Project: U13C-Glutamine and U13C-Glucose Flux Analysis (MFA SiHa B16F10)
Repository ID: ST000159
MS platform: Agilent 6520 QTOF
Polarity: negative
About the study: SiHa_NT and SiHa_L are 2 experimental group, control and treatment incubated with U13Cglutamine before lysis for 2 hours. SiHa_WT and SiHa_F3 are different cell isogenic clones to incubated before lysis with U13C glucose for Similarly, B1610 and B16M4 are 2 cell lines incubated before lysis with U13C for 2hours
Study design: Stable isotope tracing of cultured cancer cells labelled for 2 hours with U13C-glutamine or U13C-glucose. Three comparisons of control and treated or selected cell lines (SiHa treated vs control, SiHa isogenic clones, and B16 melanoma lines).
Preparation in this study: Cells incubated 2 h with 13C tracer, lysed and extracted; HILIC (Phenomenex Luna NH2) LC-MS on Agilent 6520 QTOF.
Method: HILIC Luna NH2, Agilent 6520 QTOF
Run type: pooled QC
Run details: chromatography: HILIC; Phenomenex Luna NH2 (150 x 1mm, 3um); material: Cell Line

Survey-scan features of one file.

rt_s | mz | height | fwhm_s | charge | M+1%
838 | 168.029 | 3.3e4 | 24 | 1 | 11
838 | 128.037 | 1.6e4 | 19 | 1 | 13
838 | 342.081 | 1.4e4 | 16 | 1 | 18
838 | 325.115 | 9.6e3 | 16 | - | -
838 | 347.097 | 6.0e3 | 15 | - | -
838 | 318.092 | 5.9e3 | 15 | - | -
838 | 213.038 | 4.6e3 | 26 | - | -
839 | 151.064 | 1.2e5 | 19 | - | -
839 | 173.046 | 2.7e4 | 23 | - | -
839 | 364.063 | 1.3e4 | 16 | 1 | 16
839 | 315.082 | 1.2e4 | 15 | 1 | 24
839 | 323.107 | 5.4e3 | 18 | 1 | 32
842 | 208.022 | 5.3e3 | 26 | 1 | 19
845 | 279.010 | 4.5e3 | 29 | - | -
847 | 273.994 | 5.5e3 | 31 | - | -
851 | 540.054 | 1.4e4 | 21 | 1 | 22
853 | 662.101 | 9.3e3 | 22 | - | -
853 | 562.036 | 7.8e3 | 21 | 1 | 24
853 | 545.071 | 4.3e3 | 22 | 1 | 20
858 | 221.061 | 5.5e3 | 19 | - | -
861 | 228.933 | 5.0e3 | 35 | - | -
866 | 188.941 | 1.4e4 | 34 | - | -
866 | 294.905 | 5.4e3 | 29 | - | -
867 | 122.970 | 6.9e3 | 31 | - | -
872 | 116.965 | 8.2e3 | 91 | - | -
872 | 194.941 | 7.4e3 | 125 | - | -
872 | 156.953 | 5.4e3 | 85 | - | -
877 | 175.045 | 2.9e4 | 135 | - | -
888 | 483.096 | 5.4e3 | 19 | 1 | 20
889 | 242.082 | 2.9e4 | 22 | 1 | 10
889 | 78.961 | 5.9e3 | 24 | - | -
889 | 521.081 | 4.8e3 | 18 | 1 | 31
890 | 168.045 | 3.4e4 | 23 | 1 | 6
890 | 244.059 | 7.2e3 | 25 | - | -
891 | 278.049 | 1.2e4 | 24 | - | -
892 | 96.972 | 1.2e4 | 24 | - | -
892 | 122.984 | 8.4e3 | 15 | - | -
892 | 356.026 | 4.8e3 | 27 | 1 | 20
894 | 182.061 | 1.1e4 | 25 | 1 | 10
897 | 275.123 | 4.5e3 | 16 | - | -
